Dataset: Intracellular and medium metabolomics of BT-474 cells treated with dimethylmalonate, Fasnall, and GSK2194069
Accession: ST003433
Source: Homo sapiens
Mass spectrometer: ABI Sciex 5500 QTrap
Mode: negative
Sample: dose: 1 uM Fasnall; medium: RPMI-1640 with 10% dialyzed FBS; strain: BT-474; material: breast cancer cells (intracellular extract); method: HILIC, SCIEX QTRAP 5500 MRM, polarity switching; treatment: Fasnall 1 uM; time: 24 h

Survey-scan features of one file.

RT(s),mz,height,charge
72,78.960,2.7e2,-
89,143.108,1.6e5,-
93,253.217,8.2e4,-
94,255.230,4.9e5,-
94,227.202,3.7e4,-
94,269.249,2.5e4,-
96,78.960,7.5e3,-
97,93.035,1.7e5,-
97,195.045,1.4e5,-
97,78.960,1.1e4,-
97,78.960,7.6e3,-
103,88.052,5.2e4,-
153,59.014,7.7e5,-
164,93.035,4.1e5,-
164,195.045,3.8e5,-
165,88.052,1.7e6,-
167,73.030,5.3e5,-
167,78.960,2.3e4,-
167,78.960,1.4e4,-
169,78.960,1.1e4,-
185,71.014,7.2e5,-
185,87.009,4.5e5,-
228,147.045,5.3e5,-
232,78.960,7.6e2,-
247,78.960,5.4e2,-
248,78.960,8.3e2,-
257,78.960,6.5e2,-
259,78.960,3.6e3,-
262,408.011,1.6e3,-
267,78.960,1.3e4,-
279,78.960,2.9e4,-
280,408.011,1.8e4,-
281,78.960,3.1e4,-
286,120.012,3.1e4,-
292,408.011,5.2e3,-
296,78.960,1.3e5,-
296,408.011,2.2e3,-
299,78.960,1.5e5,-
300,78.960,1.2e5,-
302,78.960,1.1e5,-
311,87.009,1.2e5,-
311,408.011,1.3e3,-
315,78.960,1.5e3,-
320,78.960,4.7e3,-
320,408.011,2.6e3,-
321,78.960,7.8e3,-
323,78.960,1.5e4,-
323,408.011,9.3e3,-
324,408.011,1.4e4,-
327,78.960,6.3e4,-
329,408.011,4.9e4,-
330,78.960,9.5e4,-
330,408.011,4.6e4,-
332,78.960,8.7e4,-
333,78.960,7.0e4,-
333,408.011,4.3e4,-
338,78.960,3.4e4,-
341,408.011,1.2e4,-
343,78.960,2.0e4,-
350,78.960,5.9e3,-
350,408.011,3.9e3,-
353,78.960,5.9e3,-
358,78.960,3.6e3,-
361,408.011,3.6e3,-
363,78.960,2.7e4,-
365,272.900,5.9e5,-
365,78.960,3.8e4,-
367,88.040,8.7e4,-
367,78.960,3.1e4,-
367,408.011,9.0e3,-
368,78.960,2.6e4,-
370,87.009,1.8e4,-
374,88.040,2.3e6,-
374,78.960,8.0e4,-
376,78.960,7.8e4,-
376,408.011,4.3e4,-
377,78.960,7.8e4,-
379,102.056,8.1e6,-
379,128.035,3.4e6,-
379,88.040,2.6e6,-
379,408.011,4.6e4,-
381,78.960,6.1e4,-
382,88.040,1.9e6,-
384,78.960,3.6e4,-
384,408.011,1.6e4,-
386,79.957,6.1e6,-
386,78.960,1.9e4,-
388,408.011,9.4e3,-
391,78.960,9.4e3,-
395,115.004,3.9e5,-
395,78.960,6.8e3,-
396,88.040,1.4e6,-
396,78.960,6.3e3,-
400,78.960,5.1e3,-
402,115.004,2.1e5,-
402,78.960,4.9e3,-
406,78.960,3.7e3,-
408,73.033,2.1e5,-
408,99.009,2.6e4,-
414,78.960,1.4e3,-
414,408.011,1.1e3,-
415,78.960,3.6e3,-
421,78.960,3.1e3,-
423,102.056,6.7e4,-
423,408.011,2.4e3,-
425,78.960,3.2e3,-
428,120.012,3.2e4,-
430,74.007,1.0e4,-
442,71.014,1.3e6,-
442,426.020,2.5e2,-
444,71.014,1.3e6,-
444,408.011,1.8e3,-
445,115.004,3.5e6,-
445,408.011,1.7e3,-
453,408.011,2.4e3,-
464,408.011,2.5e3,-
469,408.011,5.7e3,-
469,426.020,2.8e3,-
475,408.011,3.3e3,-
475,74.007,6.0e2,-
525,111.009,3.6e6,-
525,173.009,3.2e5,-
777,131.083,1.4e6,-
777,156.078,8.6e4,-
